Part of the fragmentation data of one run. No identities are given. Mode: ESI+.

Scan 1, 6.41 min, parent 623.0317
<pre>
623.0322,1000
540.0035,865
477.9855,384
558.0139,353
393.9612,260
455.9824,207
475.9874,206
415.9659,170
413.9689,138
351.9471,123
331.9429,107
289.9279,100
541.0063,100
228.9620,73
269.9207,67
457.9767,66
290.9138,58
291.9253,58
373.9553,57
559.0197,53
478.9849,49
391.9670,48
</pre>

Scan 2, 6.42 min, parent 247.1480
<pre>
124.0530,1000
148.0563,303
165.0867,120
107.0230,76
125.0591,57
83.0196,56
149.0567,55
</pre>

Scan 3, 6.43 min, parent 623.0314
<pre>
623.0320,1000
540.0017,976
477.9833,392
558.0128,390
393.9614,233
475.9897,224
455.9790,173
413.9684,151
415.9650,146
331.9421,112
351.9499,99
541.0058,89
228.9625,82
457.9792,68
289.9263,58
353.9459,57
290.9115,50
287.9307,50
411.9734,46
329.9424,44
478.9855,43
291.9223,39
</pre>

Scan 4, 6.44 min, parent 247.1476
<pre>
124.0529,1000
148.0567,424
165.0857,129
184.8637,93
107.0232,89
154.0449,86
70.0223,43
</pre>

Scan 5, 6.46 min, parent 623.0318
<pre>
623.0326,1000
540.0046,841
477.9835,365
558.0144,254
393.9632,220
455.9814,191
475.9892,185
331.9421,146
413.9698,138
415.9631,134
351.9493,96
541.0074,96
228.9615,88
289.9260,79
353.9433,62
457.9761,53
291.9244,48
287.9293,45
373.9521,44
290.9110,39
267.9232,39
204.9508,37
</pre>

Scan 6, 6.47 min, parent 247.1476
<pre>
124.0531,1000
148.0574,198
165.0855,137
125.0560,95
107.0233,75
154.0460,58
83.0185,51
</pre>

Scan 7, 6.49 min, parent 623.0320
<pre>
540.0036,1000
623.0312,932
477.9846,419
558.0145,353
455.9819,237
475.9907,233
393.9608,213
415.9641,174
413.9707,143
541.0023,125
331.9399,121
287.9313,80
457.9788,73
351.9489,72
228.9603,72
289.9261,66
290.9144,56
269.9211,47
416.9498,47
311.9330,45
391.9638,42
354.9302,42
</pre>

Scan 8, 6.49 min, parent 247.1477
<pre>
124.0535,1000
148.0568,146
107.0238,115
165.0849,89
125.0538,47
</pre>

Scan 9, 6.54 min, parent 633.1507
<pre>
633.1506,1000
329.2281,84
355.0596,54
357.0600,43
223.0435,37
286.9939,32
330.2310,31
104.9553,28
299.0457,27
284.9941,26
214.9472,24
244.9355,24
184.8623,23
361.0110,21
228.9577,20
373.0890,20
356.0580,19
301.0451,19
225.0405,17
285.9994,17
359.0234,16
631.4812,16
</pre>

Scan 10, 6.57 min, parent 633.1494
<pre>
633.1503,1000
329.2303,489
330.2339,106
184.8640,89
357.0590,74
355.0623,53
301.0434,52
104.9539,52
225.0317,48
284.9918,41
286.9914,40
223.0439,31
224.0448,29
431.0793,28
228.9619,25
356.0569,25
</pre>

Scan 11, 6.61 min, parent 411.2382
<pre>
329.2293,1000
330.2310,191
184.8637,154
104.9563,146
409.2113,47
</pre>

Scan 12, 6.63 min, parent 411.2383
<pre>
329.2279,1000
104.9542,303
330.2346,217
184.8625,177
186.9726,89
188.9906,53
244.9317,43
</pre>

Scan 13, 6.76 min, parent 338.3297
<pre>
104.9550,1000
90.9373,263
186.9708,246
97.0649,168
95.0458,132
114.0574,124
184.8634,109
338.3330,98
83.0408,94
86.0200,87
128.0718,82
121.0694,74
185.8625,72
135.0865,71
175.0077,70
153.0977,67
172.9560,67
137.0992,63
111.0423,62
296.3119,62
176.0383,61
69.0256,59
</pre>

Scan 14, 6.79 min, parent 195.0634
<pre>
138.0344,1000
110.0354,314
195.0629,253
123.0091,173
139.0382,80
83.0184,58
</pre>

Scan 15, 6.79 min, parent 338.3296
<pre>
104.9551,1000
186.9686,205
97.0612,125
175.0058,87
163.1192,78
149.1015,69
336.1714,69
336.1067,68
125.0621,64
93.0322,64
90.9378,61
338.3296,58
111.0840,48
</pre>

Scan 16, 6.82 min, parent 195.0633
<pre>
138.0344,1000
110.0351,325
195.0628,199
123.0077,127
109.0037,83
83.0191,72
139.0384,69
111.0188,44
</pre>

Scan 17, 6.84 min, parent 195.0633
<pre>
138.0343,1000
110.0354,226
195.0632,167
123.0085,156
139.0372,47
83.0196,46
</pre>

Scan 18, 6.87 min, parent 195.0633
<pre>
138.0345,1000
110.0348,249
195.0632,201
123.0091,134
139.0367,88
109.0034,56
83.0192,52
</pre>

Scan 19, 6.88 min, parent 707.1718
<pre>
707.1711,1000
184.8638,54
228.9644,47
357.0520,31
104.9541,25
361.0166,24
268.9845,21
299.0450,20
284.7969,19
355.0634,17
374.0970,16
244.9373,16
186.9691,15
520.2610,15
308.8642,15
663.4661,14
607.3917,14
346.7717,14
551.3305,14
356.0600,12
495.2550,12
</pre>

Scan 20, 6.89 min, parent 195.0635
<pre>
138.0342,1000
110.0356,299
195.0630,245
123.0090,133
139.0374,69
83.0195,56
</pre>

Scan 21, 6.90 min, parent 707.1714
<pre>
707.1713,1000
346.7762,52
184.8622,31
495.2641,30
186.9709,28
228.9607,24
104.9527,23
182.8667,19
323.1450,19
392.9789,19
705.5028,19
214.9446,18
663.4568,18
301.0459,18
334.8611,18
355.0645,17
299.0595,17
185.8631,16
</pre>

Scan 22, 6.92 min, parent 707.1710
<pre>
707.1669,1000
184.8629,171
228.9652,117
346.7784,57
357.0558,51
284.7982,51
359.0240,48
300.0419,42
185.8610,40
284.9971,40
184.9572,39
</pre>

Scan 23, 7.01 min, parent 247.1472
<pre>
124.0534,1000
148.0569,229
107.0235,113
165.0847,64
184.8626,60
83.0192,46
</pre>

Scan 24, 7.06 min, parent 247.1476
<pre>
124.0532,1000
148.0558,266
107.0237,107
165.0854,96
125.0554,45
83.0183,42
82.9035,42
</pre>

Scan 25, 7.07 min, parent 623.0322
<pre>
623.0326,1000
540.0045,952
477.9846,390
558.0138,281
393.9612,230
413.9726,219
475.9873,210
184.8619,177
455.9815,166
415.9640,160
541.0057,129
331.9420,114
351.9461,104
104.9560,101
228.9620,93
291.9234,93
353.9446,91
290.9107,80
289.9308,71
284.7943,68
457.9749,68
311.9311,64
</pre>

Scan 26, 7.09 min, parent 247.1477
<pre>
124.0530,1000
148.0559,254
165.0859,126
107.0235,91
184.8630,77
125.0544,63
149.0587,45
</pre>

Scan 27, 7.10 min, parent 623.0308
<pre>
540.0035,1000
623.0311,911
558.0177,321
477.9822,293
413.9662,260
393.9611,239
415.9630,218
184.8632,217
455.9784,203
475.9879,181
541.0049,161
287.9317,130
228.9616,112
457.9753,95
353.9471,92
186.9707,89
331.9387,87
351.9525,83
104.9550,78
395.9594,56
125.9588,55
559.0241,52
</pre>

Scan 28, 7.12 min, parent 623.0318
<pre>
623.0314,1000
540.0026,902
477.9848,422
558.0154,375
455.9814,227
475.9906,217
393.9626,154
415.9661,153
331.9405,141
184.8631,125
540.9990,121
228.9630,106
413.9708,92
289.9281,80
333.9344,74
457.9758,66
290.9120,64
269.9207,64
351.9507,62
352.9334,61
329.9454,59
395.9581,57
</pre>

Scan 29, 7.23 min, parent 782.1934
<pre>
782.1909,1000
186.9703,58
184.8635,48
284.7980,41
254.9653,39
587.5476,31
268.9752,29
519.2615,29
80.9065,28
355.0475,28
239.1118,27
</pre>

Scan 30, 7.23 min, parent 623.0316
<pre>
540.0029,1000
623.0336,945
477.9823,467
558.0129,398
184.8642,268
393.9621,250
475.9857,219
413.9677,193
455.9801,183
331.9385,174
541.0087,115
415.9672,114
228.9636,106
104.9548,100
186.9705,96
351.9437,92
269.9187,84
289.9277,84
311.9362,80
353.9386,78
457.9768,76
172.9526,70
</pre>

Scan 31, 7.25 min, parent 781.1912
<pre>
781.1921,1000
184.8648,49
186.9675,41
299.0500,35
355.0671,33
357.0559,31
104.9553,29
228.9623,27
167.0335,27
364.8170,23
223.0356,23
</pre>

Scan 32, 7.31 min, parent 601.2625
<pre>
519.2565,1000
520.2606,292
186.9702,117
104.9547,73
184.8623,60
521.2642,50
</pre>

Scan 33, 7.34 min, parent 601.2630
<pre>
519.2576,1000
520.2592,349
186.9704,115
104.9552,107
172.9528,64
184.8631,58
521.2713,50
</pre>

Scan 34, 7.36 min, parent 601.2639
<pre>
519.2584,1000
520.2625,351
184.8633,140
186.9683,108
104.9550,103
521.2642,65
228.9651,54
599.5015,45
172.9550,45
</pre>

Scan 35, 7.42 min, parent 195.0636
<pre>
138.0350,1000
110.0349,326
123.0096,289
195.0633,263
139.0369,70
109.0054,68
83.0197,48
</pre>

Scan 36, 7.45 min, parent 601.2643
<pre>
519.2573,1000
520.2609,324
186.9704,110
104.9552,103
521.2614,58
172.9551,49
184.8621,48
</pre>

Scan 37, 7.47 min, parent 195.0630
<pre>
138.0347,1000
110.0344,353
195.0629,274
123.0091,182
139.0368,97
83.0173,63
</pre>

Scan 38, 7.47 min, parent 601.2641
<pre>
519.2582,1000
520.2606,309
186.9718,64
172.9526,59
521.2640,54
176.0403,48
284.7966,46
</pre>

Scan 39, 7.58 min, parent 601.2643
<pre>
519.2588,1000
520.2603,286
186.9702,131
104.9548,73
184.8646,54
</pre>

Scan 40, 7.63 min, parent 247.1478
<pre>
124.0532,1000
148.0568,258
107.0241,100
165.0854,83
125.0557,72
184.8627,64
83.0192,56
</pre>

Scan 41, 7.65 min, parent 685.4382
<pre>
685.4379,1000
647.3651,24
519.2604,22
520.2564,9
186.9714,8
648.3664,7
268.9843,5
</pre>

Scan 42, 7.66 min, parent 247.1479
<pre>
124.0530,1000
148.0566,302
165.0867,156
107.0233,74
125.0582,74
166.9788,73
</pre>

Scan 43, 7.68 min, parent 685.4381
<pre>
685.4383,1000
519.2587,27
647.3636,22
520.2587,12
186.9694,9
648.3673,9
</pre>

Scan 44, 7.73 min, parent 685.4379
<pre>
685.4380,1000
647.3656,57
519.2535,25
648.3692,20
186.9699,7
104.9563,7
</pre>

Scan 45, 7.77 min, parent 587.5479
<pre>
587.5466,1000
519.2587,196
104.9551,48
520.2586,47
186.9693,36
172.9542,32
184.8655,27
521.2620,21
176.0387,21
585.5400,16
254.9662,14
175.0079,13
268.9843,13
166.9805,10
</pre>

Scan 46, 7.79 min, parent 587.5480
<pre>
587.5464,1000
519.2591,156
520.2610,77
585.5304,36
104.9553,35
186.9712,27
176.0385,25
268.9812,18
172.9508,14
184.8633,14
205.0213,13
554.8732,11
437.2006,10
254.9613,10
585.3833,10
221.9506,10
195.0767,9
196.9679,9
354.9669,9
175.0074,9
</pre>

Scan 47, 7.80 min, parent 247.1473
<pre>
124.0532,1000
148.0566,290
165.0851,109
125.0550,91
166.9824,85
107.0219,62
</pre>

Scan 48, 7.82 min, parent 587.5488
<pre>
587.5474,1000
519.2579,125
186.9690,57
520.2593,54
104.9557,35
585.4481,26
176.0369,20
172.9543,20
184.8653,13
585.5220,13
266.8806,12
254.9629,11
323.1501,10
156.9674,10
196.9752,10
268.9793,10
</pre>

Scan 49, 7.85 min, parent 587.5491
<pre>
587.5478,1000
519.2596,170
172.9530,59
186.9686,52
520.2585,36
184.8643,35
104.9539,32
474.3159,25
585.4559,23
585.5347,19
268.9796,17
176.0382,13
521.2637,13
90.9413,12
343.2157,12
</pre>

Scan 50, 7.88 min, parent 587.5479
<pre>
587.5475,1000
519.2572,195
520.2596,71
176.0387,51
186.9701,44
104.9561,37
585.4453,30
254.9628,28
268.9829,27
474.3047,22
521.2651,21
585.5271,17
318.9055,17
475.3138,12
184.8680,11
172.9547,11
497.2740,11
257.0203,10
209.9235,10
</pre>

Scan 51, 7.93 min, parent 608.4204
<pre>
608.4207,1000
104.9553,164
196.9728,72
605.5446,65
186.9683,65
184.8647,48
228.9645,37
605.4230,28
268.9776,26
176.0415,23
209.9229,23
</pre>

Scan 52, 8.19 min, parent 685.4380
<pre>
685.4374,1000
519.2559,5
</pre>

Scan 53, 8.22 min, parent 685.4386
<pre>
685.4385,1000
</pre>

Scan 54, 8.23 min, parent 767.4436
<pre>
685.4376,1000
686.4417,503
687.4451,114
102.0902,83
</pre>

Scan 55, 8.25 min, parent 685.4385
<pre>
685.4382,1000
</pre>

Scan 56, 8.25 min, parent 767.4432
<pre>
685.4380,1000
686.4412,490
687.4460,120
102.0904,80
</pre>

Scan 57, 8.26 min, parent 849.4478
<pre>
685.4379,1000
686.4410,508
687.4446,120
104.9550,44
</pre>

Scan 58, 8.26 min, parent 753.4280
<pre>
685.4390,1000
686.4420,508
687.4427,138
88.0721,94
</pre>

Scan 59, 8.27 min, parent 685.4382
<pre>
685.4376,1000
</pre>

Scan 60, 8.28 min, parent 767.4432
<pre>
685.4384,1000
686.4417,482
687.4436,114
102.0902,66
</pre>

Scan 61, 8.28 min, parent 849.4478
<pre>
685.4385,1000
686.4415,476
687.4447,115
104.9548,55
186.9693,43
</pre>

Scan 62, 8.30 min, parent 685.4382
<pre>
685.4376,1000
</pre>

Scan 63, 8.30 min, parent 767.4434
<pre>
685.4377,1000
686.4406,499
687.4437,112
102.0903,73
</pre>

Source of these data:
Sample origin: Paenibacillus
MS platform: impact HD
Material: bacterial culture extract
Medium: BHI
Time: 96 h
Treatment: coffee extract
Project: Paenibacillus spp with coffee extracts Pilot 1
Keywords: Paenibacillus, Coffee
Accession: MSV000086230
